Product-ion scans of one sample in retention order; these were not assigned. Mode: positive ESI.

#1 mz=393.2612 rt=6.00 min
393.2651:1.000; 120.9961:0.280; 95.0875:0.165;
170.8807:0.148; 388.8926:0.144; 256.2572:0.136;
102.9843:0.133; 173.0596:0.115; 264.2714:0.113;
289.1851:0.109; 326.3085:0.106; 193.1197:0.104;
373.1798:0.102; 253.1406:0.101; 352.1428:0.101;
319.0718:0.098; 149.0228:0.095; 309.1441:0.095;
196.9800:0.092; 357.2619:0.092; 207.1004:0.090;
195.0132:0.086

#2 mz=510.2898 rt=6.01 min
207.0979:1.000; 283.1536:0.854; 177.0883:0.796;
359.2037:0.439; 253.1420:0.188; 284.1545:0.156;
329.1915:0.130; 377.2159:0.117; 178.0866:0.095;
179.1061:0.064; 237.1123:0.059; 440.2352:0.059;
113.9630:0.052; 360.2107:0.047; 287.1638:0.046;
378.2243:0.046; 207.1685:0.044; 364.1929:0.043;
329.2243:0.042; 313.1642:0.040; 393.9475:0.039;
330.1993:0.038

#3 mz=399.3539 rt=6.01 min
296.2975:1.000; 299.1668:0.241; 383.2470:0.215;
397.3204:0.180; 326.1998:0.175; 381.1612:0.157;
298.3002:0.145; 172.9542:0.143; 341.0876:0.127;
300.1575:0.124; 99.0785:0.122; 107.0866:0.122;
174.9393:0.120; 379.1449:0.112; 297.3035:0.110;
361.1283:0.101; 377.1610:0.101; 169.0622:0.098;
351.4070:0.098; 379.8737:0.098; 299.2643:0.092;
380.3255:0.092

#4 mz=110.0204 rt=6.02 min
99.0121:1.000; 110.0181:0.893; 87.0039:0.454;
86.0078:0.314; 77.9981:0.305; 96.0116:0.247

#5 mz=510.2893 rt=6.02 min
207.0993:1.000; 283.1505:0.972; 359.2018:0.644;
177.0866:0.635; 253.1392:0.237; 329.1945:0.148;
237.1064:0.127; 284.1536:0.102; 178.0867:0.087;
208.0927:0.087; 301.1591:0.069; 440.7579:0.057;
223.1333:0.056; 239.1230:0.049; 163.0739:0.046;
440.2384:0.045; 315.1862:0.045; 330.1923:0.041;
229.1739:0.039; 254.1476:0.039; 343.2014:0.039;
403.0211:0.037

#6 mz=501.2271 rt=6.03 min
501.2243:1.000; 333.0375:0.756; 334.0398:0.083;
283.1454:0.083; 101.0701:0.076; 253.1397:0.075;
431.3419:0.063; 335.0336:0.056; 177.0928:0.044;
129.0663:0.043; 165.0893:0.038; 333.0815:0.034;
306.0271:0.031; 209.1169:0.030; 261.0210:0.029;
297.0242:0.029; 187.0266:0.028; 495.1079:0.028;
485.2392:0.026; 269.1348:0.024; 458.8187:0.024;
484.2073:0.023

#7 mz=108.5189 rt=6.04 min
98.5113:1.000; 89.5091:0.511; 97.5139:0.446;
98.0163:0.269; 86.0050:0.231; 98.5914:0.050

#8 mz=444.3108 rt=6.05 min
399.2539:1.000; 299.1549:0.475; 400.2541:0.435;
199.0724:0.304; 219.1328:0.182; 300.1675:0.173;
427.3140:0.160; 299.1910:0.141; 151.0731:0.136;
384.2421:0.136; 216.0437:0.134; 373.1401:0.130;
415.4514:0.126; 344.8055:0.125; 246.0366:0.117;
383.1884:0.114; 372.1735:0.109; 403.1277:0.107;
423.1454:0.104; 323.2231:0.102; 192.9711:0.098;
280.9405:0.096

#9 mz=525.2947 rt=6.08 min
207.0980:1.000; 283.1490:0.629; 177.0902:0.598;
359.2010:0.489; 521.2712:0.419; 254.1404:0.242;
208.1156:0.229; 253.1409:0.210; 286.8600:0.201;
178.1068:0.197; 482.1126:0.188; 305.2410:0.183;
402.7075:0.183; 390.2150:0.175; 364.1872:0.164;
226.1011:0.162; 344.2406:0.155; 258.1732:0.153;
463.1278:0.148; 317.2097:0.146; 283.2120:0.142;
351.1405:0.138

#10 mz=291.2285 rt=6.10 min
291.2317:1.000; 129.1094:0.164; 250.9727:0.150;
133.9721:0.140; 275.2398:0.126; 227.9491:0.109;
208.9953:0.106; 289.1585:0.106; 173.1244:0.099;
210.9127:0.092; 245.8512:0.090; 231.7958:0.061;
232.2654:0.034

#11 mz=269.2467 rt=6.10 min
269.2432:1.000; 153.0999:0.556; 165.1843:0.479;
131.9334:0.440; 207.0963:0.406; 233.2339:0.406;
203.0335:0.397; 113.1310:0.372; 111.1142:0.367;
250.2617:0.367; 85.0833:0.342; 217.1637:0.342;
95.0851:0.316; 210.1228:0.308; 251.1813:0.269;
250.0351:0.248; 227.0438:0.244; 227.9133:0.235;
185.1255:0.090; 185.1599:0.051

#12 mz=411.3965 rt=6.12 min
411.3942:1.000; 256.2578:0.113; 378.3797:0.092;
361.9094:0.067; 143.9495:0.065; 195.9616:0.063;
371.2159:0.063; 181.1606:0.059; 305.2001:0.059;
195.0962:0.051; 137.1297:0.049; 328.0284:0.046;
351.9033:0.044; 388.2799:0.044; 274.1024:0.043;
355.3438:0.041; 358.8419:0.039; 333.1786:0.038;
335.1661:0.038; 208.2121:0.035; 345.1284:0.033;
370.1616:0.032

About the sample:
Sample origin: Homo sapiens
MS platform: maXis
Preparation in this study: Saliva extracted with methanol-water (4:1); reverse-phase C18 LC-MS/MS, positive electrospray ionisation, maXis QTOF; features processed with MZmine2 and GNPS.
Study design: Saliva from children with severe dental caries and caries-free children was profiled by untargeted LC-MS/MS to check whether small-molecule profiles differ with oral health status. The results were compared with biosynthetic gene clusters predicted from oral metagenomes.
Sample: method: C18 reverse phase, ESI positive, maXis; extract: methanol-water (4:1); clinical group: severe dental caries; dentition stage: Mixed; material: saliva
Study: Children Saliva
Keywords: Saliva Childhood Caries Health
Repository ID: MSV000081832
